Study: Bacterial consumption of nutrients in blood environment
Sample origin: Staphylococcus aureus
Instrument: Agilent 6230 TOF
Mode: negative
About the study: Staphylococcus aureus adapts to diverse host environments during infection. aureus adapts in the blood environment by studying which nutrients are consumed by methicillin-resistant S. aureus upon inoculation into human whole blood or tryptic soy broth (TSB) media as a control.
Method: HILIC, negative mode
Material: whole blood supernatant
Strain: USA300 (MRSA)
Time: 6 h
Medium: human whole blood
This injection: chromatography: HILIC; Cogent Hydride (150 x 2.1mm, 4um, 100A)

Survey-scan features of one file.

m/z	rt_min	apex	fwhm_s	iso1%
595.280	1.65	1.3e4	7	-
583.267	1.67	3.3e4	9	43
484.100	1.67	2.5e4	11	-
523.087	1.67	1.3e4	5	-
571.131	1.67	1.0e4	24	-
462.959	1.67	9.4e3	16	-
671.136	1.67	7.6e3	4	-
535.222	1.69	3.2e4	13	-
937.138	1.69	1.2e4	6	-
531.004	1.69	1.2e4	8	-
378.914	1.69	1.0e4	12	-
713.159	1.69	7.6e3	6	-
142.927	1.70	3.0e4	7	-
719.203	1.70	2.8e4	6	38
839.161	1.70	1.3e4	6	-
116.925	1.70	1.2e4	6	-
748.937	1.70	1.1e4	5	-
526.070	1.72	1.5e4	5	-
594.164	1.72	8.5e3	6	-
642.296	1.74	1.9e4	5	-
442.088	1.74	1.8e4	22	-
656.307	1.74	1.7e4	7	44
369.076	1.74	1.3e4	5	-
611.306	1.74	9.1e3	5	-
498.136	1.74	7.4e3	10	-
412.113	1.75	3.1e4	9	-
428.090	1.75	3.0e4	6	-
555.259	1.75	2.9e4	6	-
581.989	1.75	2.9e4	7	-
353.077	1.75	2.8e4	4	-
190.017	1.75	2.5e4	7	-
626.305	1.75	2.4e4	9	-
610.310	1.75	2.0e4	6	-
461.954	1.75	1.9e4	17	-
473.112	1.75	1.9e4	5	46
334.068	1.75	1.8e4	9	-
549.237	1.75	1.8e4	22	51
668.348	1.75	1.7e4	9	-
387.070	1.75	1.6e4	17	-
281.016	1.75	1.6e4	13	-
463.201	1.75	1.5e4	6	-
279.032	1.75	1.5e4	6	-
175.021	1.75	1.4e4	9	-
275.028	1.75	1.4e4	4	-
360.058	1.75	1.3e4	6	-
389.078	1.75	1.1e4	9	-
502.171	1.75	1.1e4	9	-
582.279	1.75	1.0e4	4	-
628.282	1.75	1.0e4	5	-
516.205	1.75	9.8e3	7	-
252.918	1.75	9.8e3	12	-
793.407	1.75	9.1e3	13	-
232.932	1.75	8.8e3	6	-
501.146	1.77	3.2e4	12	-
237.047	1.77	3.2e4	6	-
230.014	1.77	3.0e4	6	-
376.090	1.77	2.8e4	6	-
495.201	1.77	2.6e4	9	-
155.864	1.77	2.5e4	8	-
317.060	1.77	2.3e4	5	-
774.329	1.77	2.2e4	14	45
407.130	1.77	1.9e4	6	-
422.943	1.77	1.8e4	4	-
471.131	1.77	1.8e4	15	-
171.001	1.77	1.7e4	10	-
382.100	1.77	1.7e4	9	-
679.967	1.77	1.7e4	5	-
495.295	1.77	1.4e4	8	-
254.056	1.77	1.4e4	5	-
223.038	1.77	1.3e4	8	-
103.002	1.77	1.3e4	4	-
765.371	1.77	1.3e4	22	-
298.885	1.77	1.2e4	7	-
504.189	1.77	1.1e4	7	-
176.840	1.77	1.0e4	10	-
496.175	1.77	1.0e4	18	-
389.072	1.77	9.9e3	22	-
560.011	1.77	9.2e3	4	-
779.387	1.77	9.2e3	13	-
547.215	1.77	7.8e3	9	-
314.164	1.77	7.5e3	6	-
984.992	1.77	7.0e3	9	-
388.064	1.79	3.3e4	13	-
306.938	1.79	3.3e4	10	-
157.022	1.79	3.0e4	4	-
208.957	1.79	2.8e4	23	-
274.918	1.79	2.7e4	7	-
454.113	1.79	2.5e4	11	-
229.079	1.79	2.1e4	7	-
265.144	1.79	2.0e4	5	-
111.004	1.79	1.9e4	18	-
545.132	1.79	1.9e4	15	-
182.036	1.79	1.8e4	7	-
485.143	1.79	1.7e4	7	-
371.986	1.79	1.6e4	6	-
392.084	1.79	1.6e4	5	-
267.059	1.79	1.5e4	7	-
88.987	1.79	1.4e4	5	-
129.018	1.79	1.4e4	11	-
417.071	1.79	1.4e4	10	-
